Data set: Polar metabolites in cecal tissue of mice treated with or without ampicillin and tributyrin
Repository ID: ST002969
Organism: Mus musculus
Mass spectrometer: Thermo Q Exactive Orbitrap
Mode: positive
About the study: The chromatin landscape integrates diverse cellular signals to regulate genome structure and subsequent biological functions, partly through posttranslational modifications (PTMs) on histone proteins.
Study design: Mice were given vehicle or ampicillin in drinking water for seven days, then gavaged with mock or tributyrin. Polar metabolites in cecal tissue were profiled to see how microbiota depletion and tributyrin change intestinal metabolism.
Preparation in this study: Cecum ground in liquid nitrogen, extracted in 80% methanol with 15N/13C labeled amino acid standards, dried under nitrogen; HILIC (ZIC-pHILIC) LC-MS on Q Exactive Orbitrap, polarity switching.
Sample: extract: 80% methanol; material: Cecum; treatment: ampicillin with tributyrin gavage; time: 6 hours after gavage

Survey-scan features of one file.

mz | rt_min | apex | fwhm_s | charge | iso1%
552.810 | 19.06 | 3.9e5 | 20 | 1 | 7
544.844 | 19.06 | 3.9e5 | 20 | 1 | 8
800.812 | 19.06 | 3.4e5 | 18 | 1 | 13
638.834 | 19.06 | 3.1e5 | 20 | 1 | 11
576.834 | 19.06 | 3.0e5 | 20 | - | -
508.883 | 19.06 | 2.9e5 | 20 | 1 | 9
698.793 | 19.06 | 2.9e5 | 20 | 1 | 8
582.821 | 19.06 | 2.6e5 | 18 | 1 | 5
546.860 | 19.06 | 2.5e5 | 20 | 1 | 8
554.827 | 19.06 | 2.4e5 | 18 | 1 | 7
642.842 | 19.06 | 2.2e5 | 20 | 1 | 24
782.775 | 19.06 | 2.0e5 | 20 | 1 | 13
454.874 | 19.06 | 1.9e5 | 20 | 1 | 7
584.837 | 19.06 | 1.8e5 | 18 | 1 | 10
604.865 | 19.06 | 1.8e5 | 20 | 1 | 10
538.857 | 19.06 | 1.7e5 | 20 | - | -
610.865 | 19.06 | 1.7e5 | 20 | 1 | 12
636.793 | 19.06 | 1.7e5 | 16 | - | -
722.817 | 19.06 | 1.6e5 | 20 | 1 | 12
658.774 | 19.06 | 1.5e5 | 20 | - | -
590.850 | 19.06 | 1.4e5 | 20 | - | -
804.758 | 19.06 | 1.3e5 | 16 | 1 | 8
720.775 | 19.06 | 1.3e5 | 20 | 1 | 12
744.799 | 19.06 | 1.2e5 | 16 | - | -
778.830 | 19.06 | 1.2e5 | 20 | 1 | 13
614.847 | 19.06 | 1.2e5 | 18 | - | -
806.799 | 19.06 | 1.0e5 | 16 | - | -
644.821 | 19.06 | 9.7e4 | 16 | - | -
682.798 | 19.06 | 9.3e4 | 16 | - | -
868.799 | 19.06 | 8.7e4 | 16 | 1 | 12
652.824 | 19.06 | 8.3e4 | 20 | - | -
584.862 | 19.06 | 8.0e4 | 20 | - | -
688.784 | 19.06 | 7.8e4 | 20 | - | -
726.826 | 19.06 | 7.1e4 | 16 | 1 | 75
698.766 | 19.06 | 7.0e4 | 18 | - | -
780.801 | 19.06 | 6.9e4 | 20 | - | -
665.820 | 19.06 | 6.3e4 | 14 | - | -
758.818 | 19.06 | 6.2e4 | 16 | - | -
690.801 | 19.06 | 6.0e4 | 20 | - | -
65.019 | 19.08 | 2.7e5 | 22 | - | -
358.892 | 19.08 | 1.4e5 | 18 | - | -
102.974 | 19.08 | 8.5e4 | 11 | - | -
235.080 | 19.08 | 7.9e4 | 24 | - | -
303.908 | 19.08 | 7.4e4 | 20 | - | -
136.048 | 19.08 | 6.6e4 | 27 | - | -
506.867 | 19.09 | 6.4e5 | 20 | - | -
440.895 | 19.09 | 5.5e5 | 20 | - | -
478.872 | 19.09 | 4.9e5 | 20 | - | -
486.839 | 19.09 | 4.3e5 | 22 | 1 | 6
532.870 | 19.09 | 4.1e5 | 20 | 1 | 9
574.854 | 19.09 | 4.0e5 | 20 | 1 | 9
616.852 | 19.09 | 3.9e5 | 20 | - | -
554.852 | 19.09 | 3.7e5 | 20 | 1 | 8
738.812 | 19.09 | 3.4e5 | 20 | - | -
614.811 | 19.09 | 3.3e5 | 20 | 1 | 7
612.831 | 19.09 | 2.6e5 | 20 | 1 | 9
822.794 | 19.09 | 2.1e5 | 18 | - | -
700.835 | 19.09 | 2.0e5 | 20 | 1 | 12
760.794 | 19.09 | 2.0e5 | 18 | 1 | 11
660.816 | 19.09 | 1.8e5 | 20 | - | -
784.817 | 19.09 | 1.6e5 | 16 | 1 | 11
622.839 | 19.09 | 1.6e5 | 18 | - | -
600.857 | 19.09 | 1.6e5 | 20 | - | -
598.816 | 19.09 | 1.5e5 | 18 | - | -
522.862 | 19.09 | 1.5e5 | 20 | - | -
620.798 | 19.09 | 1.4e5 | 18 | 1 | 9
484.885 | 19.09 | 1.4e5 | 20 | 1 | 7
650.808 | 19.09 | 1.3e5 | 18 | - | -
706.822 | 19.09 | 1.2e5 | 16 | - | -
606.844 | 19.09 | 1.2e5 | 20 | 1 | 13
718.798 | 19.09 | 1.1e5 | 16 | - | -
764.739 | 19.09 | 1.1e5 | 20 | - | -
576.870 | 19.09 | 1.1e5 | 20 | - | -
696.817 | 19.09 | 1.0e5 | 18 | - | -
552.873 | 19.09 | 1.0e5 | 20 | - | -
500.880 | 19.09 | 1.0e5 | 20 | - | -
622.814 | 19.09 | 9.6e4 | 18 | - | -
748.806 | 19.09 | 9.3e4 | 16 | 1 | 54
674.833 | 19.09 | 9.1e4 | 18 | - | -
568.867 | 19.09 | 8.6e4 | 20 | - | -
628.827 | 19.09 | 8.5e4 | 18 | - | -
684.840 | 19.09 | 8.1e4 | 20 | - | -
690.827 | 19.09 | 7.7e4 | 16 | - | -
768.822 | 19.09 | 7.4e4 | 18 | - | -
726.762 | 19.09 | 6.1e4 | 16 | - | -
742.758 | 19.09 | 6.1e4 | 16 | - | -
790.804 | 19.09 | 5.8e4 | 18 | - | -
704.781 | 19.09 | 5.8e4 | 18 | - | -
666.804 | 19.09 | 5.7e4 | 16 | - | -
811.802 | 19.09 | 5.7e4 | 18 | - | -
212.033 | 19.11 | 2.8e5 | 22 | - | -
235.921 | 19.11 | 1.8e5 | 22 | - | -
157.083 | 19.11 | 1.3e5 | 31 | - | -
432.893 | 19.11 | 1.1e5 | 23 | - | -
237.967 | 19.11 | 8.7e4 | 22 | - | -
826.740 | 19.12 | 7.5e4 | 18 | 1 | 13
844.775 | 19.12 | 6.4e4 | 22 | - | -
410.885 | 19.14 | 1.7e5 | 20 | - | -
334.931 | 19.14 | 1.2e5 | 25 | - | -
191.077 | 19.20 | 4.5e5 | 20 | - | -
302.064 | 19.20 | 1.6e5 | 24 | - | -
129.102 | 19.20 | 1.3e5 | 20 | - | -
155.127 | 19.23 | 4.3e5 | 17 | - | -
169.095 | 19.23 | 3.6e5 | 20 | - | -
101.107 | 19.23 | 1.3e5 | 26 | - | -
137.103 | 19.23 | 9.7e4 | 17 | - | -
231.069 | 19.23 | 9.6e4 | 20 | - | -
259.064 | 19.23 | 9.2e4 | 18 | - | -
173.078 | 19.23 | 6.3e4 | 27 | - | -
148.110 | 19.23 | 5.8e4 | 13 | - | -
166.975 | 19.23 | 5.8e4 | 24 | - | -
189.135 | 19.26 | 2.1e5 | 17 | - | -
261.121 | 19.26 | 6.9e4 | 34 | - | -
316.188 | 19.26 | 6.6e4 | 31 | - | -
126.055 | 19.30 | 5.7e4 | 9 | - | -
191.102 | 19.33 | 1.6e5 | 22 | - | -
150.112 | 19.33 | 1.4e5 | 31 | - | -
70.065 | 19.36 | 1.9e5 | 10 | - | -
58.065 | 19.36 | 6.1e4 | 20 | - | -
90.091 | 19.39 | 7.5e5 | 33 | - | -
100.075 | 19.39 | 5.1e5 | 35 | - | -
116.070 | 19.39 | 4.2e5 | 17 | - | -
135.101 | 19.39 | 3.4e5 | 167 | - | -
128.070 | 19.39 | 1.4e5 | 30 | - | -
126.055 | 19.39 | 7.1e4 | 115 | - | -
95.060 | 19.42 | 1.2e5 | 532 | - | -
106.086 | 19.46 | 1.8e5 | 24 | - | -
70.065 | 19.52 | 2.5e5 | 10 | - | -
177.123 | 19.52 | 1.6e5 | 29 | - | -
130.097 | 19.52 | 1.4e5 | 29 | - | -
197.101 | 19.55 | 2.5e5 | 35 | - | -
184.124 | 19.55 | 2.3e5 | 27 | - | -
158.092 | 19.55 | 1.1e5 | 27 | - | -
176.116 | 19.58 | 6.8e5 | 27 | - | -
219.109 | 19.58 | 2.9e5 | 19 | - | -
139.098 | 19.58 | 2.1e5 | 10 | 1 | 11
146.081 | 19.58 | 9.4e4 | 468 | - | -
184.073 | 19.58 | 8.3e4 | 97 | - | -
218.186 | 19.58 | 7.1e4 | 45 | - | -
253.122 | 19.58 | 6.0e4 | 49 | - | -
386.207 | 19.62 | 2.5e5 | 20 | 1 | 13
349.230 | 19.62 | 9.4e4 | 12 | - | -
59.060 | 19.65 | 6.0e5 | 501 | - | -
219.083 | 19.65 | 1.1e5 | 20 | - | -
252.163 | 19.75 | 1.3e5 | 23 | - | -
325.160 | 19.75 | 5.9e4 | 24 | - | -
213.075 | 19.78 | 7.4e4 | 24 | - | -
308.091 | 19.78 | 6.6e4 | 198 | - | -
104.107 | 19.91 | 2.8e5 | 171 | - | -
132.102 | 19.91 | 2.5e5 | 179 | - | -
118.061 | 19.91 | 2.0e5 | 37 | - | -
184.920 | 19.94 | 9.2e4 | 139 | - | -
132.077 | 20.01 | 4.7e5 | 20 | - | -
147.076 | 20.01 | 2.5e5 | 45 | - | -
139.098 | 20.01 | 1.9e5 | 58 | - | -
144.927 | 20.08 | 4.4e5 | 308 | - | -
164.930 | 20.08 | 1.9e5 | 167 | - | -
180.904 | 20.08 | 1.1e5 | 220 | - | -
72.979 | 20.21 | 8.0e4 | 10 | - | -
72.081 | 20.24 | 6.3e5 | 97 | - | -
89.107 | 20.24 | 5.0e5 | 83 | 1 | 5
142.948 | 20.34 | 2.6e5 | 208 | - | -
72.980 | 20.47 | 7.9e4 | 24 | - | -
156.077 | 20.54 | 9.8e4 | 200 | - | -
58.065 | 20.57 | 6.1e4 | 14 | - | -
100.075 | 20.61 | 5.0e5 | 153 | - | -
132.077 | 20.71 | 2.3e5 | 131 | - | -
72.980 | 20.97 | 7.8e4 | 24 | - | -
58.065 | 21.00 | 6.2e4 | 14 | - | -
72.980 | 21.17 | 6.9e4 | 12 | - | -
58.065 | 21.27 | 6.0e4 | 14 | - | -
58.065 | 21.50 | 5.9e4 | 8 | - | -
58.065 | 21.63 | 5.9e4 | 8 | - | -
158.922 | 21.70 | 7.9e4 | 316 | - | -
58.065 | 21.73 | 6.0e4 | 10 | - | -
58.065 | 22.06 | 6.0e4 | 10 | - | -
139.098 | 22.23 | 1.9e5 | 115 | - | -
58.065 | 22.26 | 7.2e4 | 8 | - | -
72.980 | 22.49 | 9.7e4 | 64 | - | -
137.046 | 22.53 | 5.7e4 | 470 | - | -
100.075 | 22.56 | 7.3e5 | 87 | - | -
119.089 | 22.56 | 2.3e5 | 472 | 1 | 8
244.191 | 22.56 | 1.3e5 | 459 | - | -
146.165 | 22.56 | 1.1e5 | 454 | - | -
78.956 | 22.59 | 1.9e5 | 550 | - | -
171.149 | 22.66 | 2.8e5 | 48 | 1 | 13
232.165 | 22.69 | 1.7e5 | 42 | - | -
72.081 | 22.73 | 1.8e5 | 10 | - | -
189.173 | 22.73 | 1.4e5 | 42 | - | -
58.065 | 22.82 | 6.2e4 | 16 | - | -
139.098 | 22.86 | 1.8e5 | 18 | - | -
126.055 | 22.86 | 6.7e4 | 54 | - | -
104.107 | 22.89 | 2.2e5 | 68 | - | -
192.062 | 22.89 | 7.8e4 | 410 | - | -
72.980 | 22.96 | 8.0e4 | 8 | - | -
105.074 | 23.22 | 1.9e5 | 461 | - | -
72.980 | 23.29 | 8.8e4 | 28 | - | -
58.065 | 23.42 | 6.2e4 | 6 | - | -
58.065 | 23.52 | 6.4e4 | 14 | - | -
126.055 | 23.72 | 6.2e4 | 6 | - | -
